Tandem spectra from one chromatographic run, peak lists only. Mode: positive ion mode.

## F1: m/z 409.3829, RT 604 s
- Top (above 50% of base peak): 137.132	109.101	95.086	81.070
- High (20-50%): 163.148	149.132	135.117	123.117	121.101	107.086
- Mid (5-20%): 409.384	308.808	271.241	257.226	229.195	217.195	215.179	205.195	203.179	191.179	189.164	177.164	175.148	161.132	159.117	147.117	133.101	119.085	111.117	105.070	97.102	93.070	83.086	69.070	67.055	57.071

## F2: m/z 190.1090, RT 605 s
- Top (above 50% of base peak): 190.108	149.082	148.087	107.061
- High (20-50%): 150.090	122.071	80.050	67.030
- Mid (5-20%): 173.082	172.087	167.006	163.098	147.067	136.087	135.117	133.101	124.087	123.067	121.101	111.079	110.072	109.076	108.056	107.086	95.086	95.061	81.045	66.034
- Low (below 5%): 147.117	134.071	121.076	119.086	109.102	108.063	68.050	56.050

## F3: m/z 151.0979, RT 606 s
- Top (above 50% of base peak): 151.098	111.079
- High (20-50%): 110.072
- Mid (5-20%): 134.071	124.087	109.076	84.056	83.061	82.066	69.045	68.050	67.030
- Low (below 5%): 135.092	133.076	123.092	122.071	112.083	110.096	108.081	108.056	107.061	98.072	97.076	95.086	95.061	94.066	93.070	93.045	85.077	81.045	70.066	68.033	59.061	58.066	56.050

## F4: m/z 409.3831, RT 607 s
- Top (above 50% of base peak): 137.133	109.101	95.086	81.070
- High (20-50%): 149.132	135.117	123.117	121.101	107.086	63.936
- Mid (5-20%): 336.803	318.793	314.818	308.808	229.196	208.883	205.194	203.179	191.179	189.163	187.148	177.164	175.148	173.133	163.149	161.133	147.117	133.101	119.086	111.117	97.102	93.070	83.086	69.071	67.055	57.071

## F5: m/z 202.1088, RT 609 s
- Top (above 50% of base peak): 161.082
- Mid (5-20%): 202.109	134.071	120.056	93.045	79.030
- Low (below 5%): 179.093	175.098	162.089	159.117	145.101	121.064	119.060	114.956	107.060	102.091	96.045	95.061	68.050	67.030

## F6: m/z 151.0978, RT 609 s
- Top (above 50% of base peak): 151.098	111.079
- High (20-50%): 110.072
- Mid (5-20%): 134.071	124.087	110.084	109.076	84.056	83.061	82.066	69.045	68.050	67.030
- Low (below 5%): 135.104	135.092	133.076	123.092	123.081	122.072	112.083	110.096	108.081	108.056	107.061	97.077	96.081	95.061	94.066	93.045	85.077	81.045	70.066	68.033	59.061	58.066	56.050

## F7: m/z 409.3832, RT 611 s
- Top (above 50% of base peak): 137.132	109.101	95.086	81.070
- High (20-50%): 203.179	189.163	163.148	149.132	135.117	123.117	121.101	107.086	69.071
- Mid (5-20%): 409.382	308.808	271.242	259.243	257.226	245.226	231.210	229.195	205.195	191.179	177.164	175.148	161.132	147.117	133.101	119.086	111.117	105.070	97.101	93.070	83.086	67.055	63.932

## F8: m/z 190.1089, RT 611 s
- Top (above 50% of base peak): 190.108	149.082	148.087	107.061
- High (20-50%): 173.082	163.098	150.090	122.071	108.056	80.050	67.030
- Mid (5-20%): 167.007	147.117	147.066	136.087	135.116	134.071	133.101	132.055	124.087	123.067	120.056	111.079	110.072	109.076	95.086	95.061	83.061	81.045	68.050	66.034
- Low (below 5%): 162.102	146.072	121.101	121.076	105.070

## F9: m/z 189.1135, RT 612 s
- Top (above 50% of base peak): 189.114	148.087	107.061
- High (20-50%): 150.090	149.082	147.067	66.034
- Mid (5-20%): 173.082	172.087	165.009	163.098	162.103	161.082	149.094	147.117	147.079	146.071	136.087	134.072	133.101	122.072	120.056	119.086	111.079	110.072	108.056	106.040	95.086	81.045	80.050	67.030
- Low (below 5%): 121.076	106.053	95.061	83.061	68.050

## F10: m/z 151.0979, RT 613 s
- Top (above 50% of base peak): 151.098	111.079
- High (20-50%): 110.072
- Mid (5-20%): 134.071	124.087	109.076	84.056	83.061	82.066	69.045	68.050	67.030
- Low (below 5%): 135.092	133.076	123.092	122.072	112.082	111.055	110.096	108.081	108.056	107.061	98.072	97.077	95.086	95.061	94.066	93.070	93.045	85.077	81.045	70.066	68.033	59.061	58.066	56.050

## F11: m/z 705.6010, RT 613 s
- Top (above 50% of base peak): 705.602
- Low (below 5%): 529.026	512.261	495.264	423.097	337.106	121.101	109.011	105.033	98.926	89.060	81.070	74.097	67.005

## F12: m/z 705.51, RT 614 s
- Top (above 50% of base peak): 705.506
- Low (below 5%): 495.267	480.309	400.210	354.215	231.030	159.117	107.085	95.086	69.070

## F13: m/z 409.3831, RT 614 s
- Top (above 50% of base peak): 137.133	109.101	95.086	81.070
- High (20-50%): 203.179	163.148	149.132	135.117	123.117	121.101	107.086	63.936
- Mid (5-20%): 409.383	314.817	308.808	271.242	259.242	257.226	245.226	231.211	217.195	215.179	205.195	191.179	189.164	177.164	175.148	161.132	147.117	133.101	119.086	111.117	93.070	83.086	69.070	67.055

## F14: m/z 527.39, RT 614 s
- Top (above 50% of base peak): 527.392
- Low (below 5%): 390.918	273.767	245.031	243.121	236.871	165.091	151.056	95.086	89.060	57.071

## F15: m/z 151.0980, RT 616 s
- Top (above 50% of base peak): 151.098	111.079
- High (20-50%): 110.072
- Mid (5-20%): 134.071	124.087	110.083	109.076	84.056	83.061	82.066	69.045	68.050	67.030
- Low (below 5%): 135.092	133.076	123.092	122.071	112.083	111.055	108.056	107.061	98.072	97.076	95.086	95.061	94.066	93.070	93.045	85.077	81.071	81.045	70.066	68.033	59.061	58.066	56.050

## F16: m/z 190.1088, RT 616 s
- Top (above 50% of base peak): 190.108	149.082	148.087	107.061
- High (20-50%): 173.082	150.090	122.072	108.056	80.050	67.030
- Mid (5-20%): 174.103	167.006	163.097	162.102	150.103	147.066	146.071	133.101	124.087	121.076	111.079	110.071	109.076	95.086	95.061	81.070	81.045	66.034
- Low (below 5%): 147.117	136.086	132.056	123.067	120.055	108.063	68.050	56.050

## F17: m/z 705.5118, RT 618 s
- Top (above 50% of base peak): 705.506
- Low (below 5%): 614.078	495.265	439.201	412.112	242.110	230.249	155.129	145.102	121.101	105.070	95.086	83.086	81.070	58.066

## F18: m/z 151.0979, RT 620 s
- Top (above 50% of base peak): 151.098	111.079
- High (20-50%): 110.072
- Mid (5-20%): 134.071	124.087	109.076	84.056	83.061	69.045	68.050	67.030
- Low (below 5%): 135.092	133.076	123.092	122.072	121.076	112.083	108.081	108.056	107.061	98.072	97.076	95.061	94.066	93.070	93.045	85.076	82.066	81.045	70.066	68.033	63.944	63.940	59.061	58.066	56.050

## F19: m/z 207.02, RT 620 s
- Top (above 50% of base peak): 115.964
- Mid (5-20%): 137.082	133.975
- Low (below 5%): 189.114	184.001	179.093	166.108	165.113	165.077	164.118	164.093	163.098	161.082	156.991	150.103	149.096	148.087	142.975	138.102	136.087	124.087	123.092	122.071	116.973	113.964	112.087	111.092	110.072	109.076	98.071	97.076	95.061	81.045	68.050	59.061	56.050

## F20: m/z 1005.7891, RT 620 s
- Top (above 50% of base peak): 1005.783
- Mid (5-20%): 988.770	987.785	973.747	821.641	674.477	549.390	479.351	397.268	330.655	329.210	313.213	308.199	304.845	245.151	239.908	191.105	177.089	160.085	159.954	134.973	95.086	87.092	85.077	84.081

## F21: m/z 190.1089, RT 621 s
- Top (above 50% of base peak): 190.108	149.082	148.087	107.061
- High (20-50%): 173.082	163.098	150.090	122.072	108.056	80.050	67.030
- Mid (5-20%): 147.067	133.101	124.087	111.079	110.072	109.076	95.061	81.045	66.034	56.050
- Low (below 5%): 174.103	167.006	146.072	136.087	136.075	134.071	133.077	132.055	131.086	123.092	123.067	108.063	84.056	83.061	68.050

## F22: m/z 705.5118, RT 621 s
- Top (above 50% of base peak): 705.508
- Low (below 5%): 495.268	362.443	174.086	133.100	107.086	95.001	69.071	58.066

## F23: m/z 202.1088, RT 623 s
- Top (above 50% of base peak): 161.082
- Mid (5-20%): 202.109	179.093	162.089	134.071	120.056	93.045	79.030
- Low (below 5%): 185.082	175.098	160.087	159.117	149.082	145.101	132.967	122.071	121.064	119.061	114.957	107.061	102.092	96.045	95.061	69.045	68.050

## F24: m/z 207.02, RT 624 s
- Top (above 50% of base peak): 115.964
- Mid (5-20%): 137.082	133.975
- Low (below 5%): 189.113	184.002	179.092	165.991	165.113	165.077	164.093	161.083	156.991	150.103	148.087	142.975	124.087	122.072	116.972	113.964	112.087	110.072	109.077	97.076	95.061	74.938	68.050	56.050

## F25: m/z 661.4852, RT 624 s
- Top (above 50% of base peak): 661.485
- Low (below 5%): 365.118	229.035	121.101	107.087	105.070	104.030	87.092	81.071

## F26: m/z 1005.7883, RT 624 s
- Top (above 50% of base peak): 1005.788
- Mid (5-20%): 987.773	397.276	313.214	259.168	245.151	241.731	175.110	160.086	108.055	107.085	85.076
- Low (below 5%): 421.174

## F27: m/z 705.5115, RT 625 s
- Top (above 50% of base peak): 705.509
- Low (below 5%): 586.342	495.269	455.145	202.851	202.196	130.861	123.159	93.070	81.070

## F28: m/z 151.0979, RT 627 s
- Top (above 50% of base peak): 151.098	111.079
- High (20-50%): 110.072
- Mid (5-20%): 134.071	124.087	109.076	84.056	83.061	82.066	69.045	68.050	67.030
- Low (below 5%): 135.104	135.092	133.076	123.092	122.071	112.083	108.081	108.056	107.061	97.076	95.061	94.066	93.070	93.045	85.077	81.045	70.066	68.033	68.027	59.061	58.066	56.050

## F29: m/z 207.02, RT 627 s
- Top (above 50% of base peak): 115.964
- High (20-50%): 137.082
- Mid (5-20%): 133.975	63.889
- Low (below 5%): 189.113	184.001	179.092	166.108	165.991	165.114	165.077	164.119	164.093	162.103	161.082	150.103	148.087	142.975	138.102	124.087	123.092	122.071	116.972	113.964	112.087	111.092	110.071	109.076	98.072	97.076	95.061	63.885	56.050

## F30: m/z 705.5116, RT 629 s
- Top (above 50% of base peak): 705.509
- Low (below 5%): 616.731	109.102	107.086	95.086	57.071

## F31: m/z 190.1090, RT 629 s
- Top (above 50% of base peak): 190.108	149.082	148.087	107.061
- High (20-50%): 173.082	163.098	150.090	122.072	108.056	80.050	67.030	66.034
- Mid (5-20%): 162.102	147.066	146.071	136.087	133.101	132.056	124.087	121.076	111.080	110.072	109.076	95.060	83.061	81.045
- Low (below 5%): 174.102	161.082	135.066	134.071	123.067	109.040	108.063	97.076	68.050	56.050

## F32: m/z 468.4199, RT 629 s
- Top (above 50% of base peak): 95.086	84.081	81.070	69.071
- High (20-50%): 468.422	152.144	135.117	109.101	107.086	93.070	67.055
- Mid (5-20%): 450.409	410.378	220.206	161.132	159.117	150.128	149.133	147.117	137.133	133.101	126.092	123.117	121.101	119.086	110.097	108.081	105.070	96.081	83.086	79.055	72.081	70.066	60.045	57.071	55.055

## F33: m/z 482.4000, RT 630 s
- Top (above 50% of base peak): 81.070	69.071
- High (20-50%): 121.101	109.102	107.086	95.086	93.070
- Mid (5-20%): 482.399	439.843	149.132	147.117	145.101	138.092	137.133	135.117	133.101	124.076	123.117	119.086	110.060	108.081	105.070	96.081	94.066	91.055	89.060	83.086	79.055	67.055	57.071	55.055
- Low (below 5%): 464.389	161.132	159.117	150.128	148.112

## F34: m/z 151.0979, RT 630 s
- Top (above 50% of base peak): 151.098	111.079
- High (20-50%): 110.072
- Mid (5-20%): 134.071	124.087	109.077	84.056	83.061	82.066	69.045	68.050	68.033	67.030
- Low (below 5%): 135.104	135.092	133.076	123.092	123.080	122.071	112.082	108.081	108.056	107.061	97.076	95.086	95.061	94.066	93.070	93.045	85.077	81.071	81.045	70.066	59.061	58.066	56.050

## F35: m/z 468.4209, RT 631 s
- Top (above 50% of base peak): 95.086	84.081	81.071	69.071
- High (20-50%): 152.143	109.102	107.086	93.070	63.944
- Mid (5-20%): 468.422	220.206	203.070	161.132	159.117	150.128	149.133	147.117	137.133	135.117	133.101	126.092	123.117	121.102	119.086	110.097	108.081	105.070	96.081	83.086	82.074	79.055	70.066	67.055	60.045	58.030	55.055

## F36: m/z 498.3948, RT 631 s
- Top (above 50% of base peak): 204.175
- High (20-50%): 498.395	480.383	466.369	272.237	121.102	95.086	81.070
- Mid (5-20%): 481.388	398.304	274.216	190.159	150.128	147.117	135.117	133.101	119.086	109.102	107.086	105.070	93.070	84.081	69.071
- Low (below 5%): 230.001	205.178	201.164	189.164	173.133	165.150	164.143	159.117	149.133	145.101	123.117	122.097	110.097

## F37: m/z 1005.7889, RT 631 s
- Top (above 50% of base peak): 1005.789
- High (20-50%): 987.774
- Mid (5-20%): 973.741	852.666	821.646	765.793	617.449	465.331	397.270	381.278	329.209	259.167	245.151	191.104	176.118	81.070
- Low (below 5%): 505.736	463.352	343.226	255.791	243.172	234.154	192.113	177.090	175.109	151.074	143.169	108.925	92.998

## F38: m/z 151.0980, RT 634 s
- Top (above 50% of base peak): 151.098	111.079	110.072
- Mid (5-20%): 134.071	124.087	109.076	84.056	83.061	69.045	68.050	68.033	67.030
- Low (below 5%): 135.104	135.092	133.076	123.092	122.071	112.083	108.056	107.061	97.076	96.056	95.061	94.066	93.070	93.045	85.076	82.066	81.045	70.066	68.027	59.061	58.066	56.050

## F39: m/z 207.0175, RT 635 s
- Top (above 50% of base peak): 115.964
- High (20-50%): 133.975
- Mid (5-20%): 137.082
- Low (below 5%): 189.113	184.001	179.092	165.991	165.113	165.077	164.118	164.093	161.082	156.991	150.102	148.087	147.066	142.975	124.087	123.092	122.071	116.972	113.964	112.087	111.092	110.072	109.076	98.071	97.076	95.061	74.938

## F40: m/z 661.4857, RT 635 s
- Top (above 50% of base peak): 661.485
- Low (below 5%): 540.541	256.321	252.923	155.819	121.101	109.102	81.070	69.071

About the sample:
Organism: Euphorbiaceae
Mass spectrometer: Q-Exactive Plus
Study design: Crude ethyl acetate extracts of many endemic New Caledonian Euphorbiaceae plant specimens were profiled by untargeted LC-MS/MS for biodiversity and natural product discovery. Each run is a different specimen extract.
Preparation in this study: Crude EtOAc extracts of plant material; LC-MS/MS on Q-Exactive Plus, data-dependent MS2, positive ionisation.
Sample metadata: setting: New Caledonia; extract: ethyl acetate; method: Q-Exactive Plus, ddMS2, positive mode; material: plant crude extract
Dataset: New Caledonian Euphorbiaceae part2
